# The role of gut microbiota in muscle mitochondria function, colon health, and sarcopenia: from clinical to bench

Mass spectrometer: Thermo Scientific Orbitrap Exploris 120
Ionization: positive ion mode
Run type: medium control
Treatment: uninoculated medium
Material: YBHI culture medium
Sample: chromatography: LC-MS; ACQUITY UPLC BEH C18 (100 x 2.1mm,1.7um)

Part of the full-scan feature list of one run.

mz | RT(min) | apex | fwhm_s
886.1 | 3.63 | 7.7e5 | 3
211.1 | 3.63 | 7.7e5 | 3
814.9 | 3.63 | 7.5e5 | 5
803.9 | 3.63 | 7.3e5 | 3
885.5 | 3.63 | 7.0e5 | 5
741.4 | 3.63 | 6.9e5 | 3
380.1 | 3.63 | 4.8e5 | 4
649.3 | 3.63 | 3.7e5 | 4
763.4 | 3.63 | 3.7e5 | 4
652.8 | 3.63 | 3.6e5 | 7
623.3 | 3.63 | 3.4e5 | 5
790.4 | 3.63 | 2.6e5 | 9
148.0 | 3.64 | 2.7e6 | 3
216.1 | 3.64 | 2.6e6 | 3
204.1 | 3.64 | 1.7e6 | 3
635.3 | 3.64 | 1.3e6 | 3
291.1 | 3.64 | 1.3e6 | 3
421.2 | 3.64 | 1.2e6 | 3
636.3 | 3.64 | 1.1e6 | 3
861.0 | 3.64 | 1.1e6 | 3
160.1 | 3.64 | 9.3e5 | 3
577.3 | 3.64 | 8.5e5 | 4
861.5 | 3.64 | 7.5e5 | 8
528.3 | 3.64 | 6.2e5 | 4
871.9 | 3.64 | 6.0e5 | 3
900.5 | 3.64 | 5.6e5 | 9
882.9 | 3.64 | 4.2e5 | 8
257.1 | 3.64 | 4.1e5 | 7
482.3 | 3.64 | 4.1e5 | 9
883.4 | 3.64 | 3.7e5 | 4
847.4 | 3.64 | 3.7e5 | 4
150.1 | 3.64 | 3.2e5 | 15
812.4 | 3.64 | 3.1e5 | 5
382.2 | 3.64 | 3.0e5 | 11
126.1 | 3.64 | 2.9e5 | 8
312.2 | 3.64 | 2.7e5 | 8
1100.6 | 3.64 | 2.6e5 | 4
414.3 | 3.65 | 1.4e6 | 5
488.3 | 3.65 | 1.3e6 | 5
459.2 | 3.65 | 1.3e6 | 6
510.3 | 3.65 | 1.2e6 | 4
787.4 | 3.65 | 1.2e6 | 4
506.3 | 3.65 | 1.0e6 | 5
724.9 | 3.65 | 8.7e5 | 3
802.4 | 3.65 | 8.7e5 | 3
419.2 | 3.65 | 7.3e5 | 11
297.1 | 3.65 | 7.2e5 | 4
798.4 | 3.65 | 6.7e5 | 3
527.3 | 3.65 | 6.6e5 | 6
244.6 | 3.65 | 5.8e5 | 4
735.9 | 3.65 | 5.2e5 | 4
872.5 | 3.65 | 4.8e5 | 3
725.4 | 3.65 | 4.8e5 | 5
736.4 | 3.65 | 4.7e5 | 4
212.1 | 3.65 | 4.4e5 | 4
846.4 | 3.65 | 3.8e5 | 5
798.9 | 3.65 | 3.8e5 | 4
809.4 | 3.65 | 3.4e5 | 5
931.4 | 3.66 | 3.7e6 | 3
714.4 | 3.66 | 2.9e6 | 2
549.3 | 3.66 | 2.3e6 | 3
493.2 | 3.66 | 2.2e6 | 3
315.1 | 3.66 | 9.8e5 | 7
573.1 | 3.66 | 9.7e5 | 3
1070.0 | 3.66 | 7.0e5 | 3
215.1 | 3.66 | 6.7e5 | 4
909.4 | 3.66 | 6.1e5 | 4
707.3 | 3.66 | 5.7e5 | 5
147.1 | 3.66 | 5.6e5 | 10
499.2 | 3.66 | 5.3e5 | 3
497.3 | 3.66 | 4.9e5 | 2
584.4 | 3.66 | 4.6e5 | 9
505.2 | 3.66 | 3.4e5 | 23
542.3 | 3.66 | 3.3e5 | 3
601.3 | 3.66 | 3.3e5 | 6
575.3 | 3.66 | 3.2e5 | 6
530.3 | 3.66 | 2.6e5 | 11
610.3 | 3.67 | 1.7e6 | 3
272.2 | 3.67 | 1.5e6 | 3
624.4 | 3.67 | 1.5e6 | 3
75.5 | 3.67 | 9.9e5 | 3
355.2 | 3.67 | 9.8e5 | 3
384.2 | 3.67 | 8.1e5 | 10
654.3 | 3.67 | 7.8e5 | 5
424.2 | 3.67 | 7.1e5 | 10
1033.5 | 3.67 | 6.7e5 | 5
1070.5 | 3.67 | 6.6e5 | 4
177.0 | 3.67 | 6.4e5 | 3
155.0 | 3.67 | 6.0e5 | 3
523.2 | 3.67 | 4.5e5 | 3
667.8 | 3.67 | 4.0e5 | 5
1104.6 | 3.67 | 2.4e5 | 9
664.3 | 3.68 | 3.7e6 | 4
582.3 | 3.68 | 3.4e6 | 3
88.0 | 3.68 | 3.1e6 | 4
997.5 | 3.68 | 2.8e6 | 4
183.1 | 3.68 | 2.8e6 | 3
486.3 | 3.68 | 2.7e6 | 3
170.1 | 3.68 | 1.1e6 | 4
241.1 | 3.68 | 9.1e5 | 4
